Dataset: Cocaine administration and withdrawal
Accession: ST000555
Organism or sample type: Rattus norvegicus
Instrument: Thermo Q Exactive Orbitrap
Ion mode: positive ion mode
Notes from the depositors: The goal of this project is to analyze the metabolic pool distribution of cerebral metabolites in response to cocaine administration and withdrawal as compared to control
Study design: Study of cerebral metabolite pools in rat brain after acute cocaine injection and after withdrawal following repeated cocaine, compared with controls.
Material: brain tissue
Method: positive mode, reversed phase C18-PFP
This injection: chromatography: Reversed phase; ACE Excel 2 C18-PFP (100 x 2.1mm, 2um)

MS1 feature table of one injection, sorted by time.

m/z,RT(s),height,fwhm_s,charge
408.1,83,4.1e4,2,1
150.3,83,4.0e4,4,-
141.2,83,3.7e4,2,-
322.8,83,3.7e4,2,-
324.9,83,2.7e4,2,-
593.4,83,2.5e4,2,-
159.1,83,2.4e4,10,-
198.1,84,8.5e4,4,-
226.2,84,5.4e4,2,-
218.1,84,4.3e4,2,-
287.2,84,3.7e4,2,-
364.9,84,3.3e4,2,-
319.2,84,3.3e4,4,-
389.2,84,2.6e4,3,-
357.1,84,1.1e5,2,1
335.0,84,5.1e4,3,-
364.2,84,4.1e4,5,-
388.1,84,3.8e4,2,-
281.3,84,2.9e4,3,-
230.2,84,2.7e4,2,-
444.1,84,2.5e4,2,-
333.1,84,2.5e4,5,-
210.0,85,3.2e4,4,-
415.7,85,2.8e4,3,-
396.6,85,2.7e4,3,-
443.8,85,2.6e4,2,-
377.2,85,2.6e4,3,-
429.9,85,7.5e4,2,-
260.2,85,5.6e4,2,-
347.1,85,2.4e4,3,-
259.1,86,8.7e4,2,-
208.1,86,4.8e4,2,-
339.2,86,3.3e4,2,-
175.2,86,6.2e4,2,-
211.0,86,2.9e4,4,-
406.4,86,2.6e4,2,-
209.2,86,2.4e4,5,-
343.1,86,5.4e4,2,-
359.9,86,4.1e4,2,-
176.2,86,3.7e4,2,-
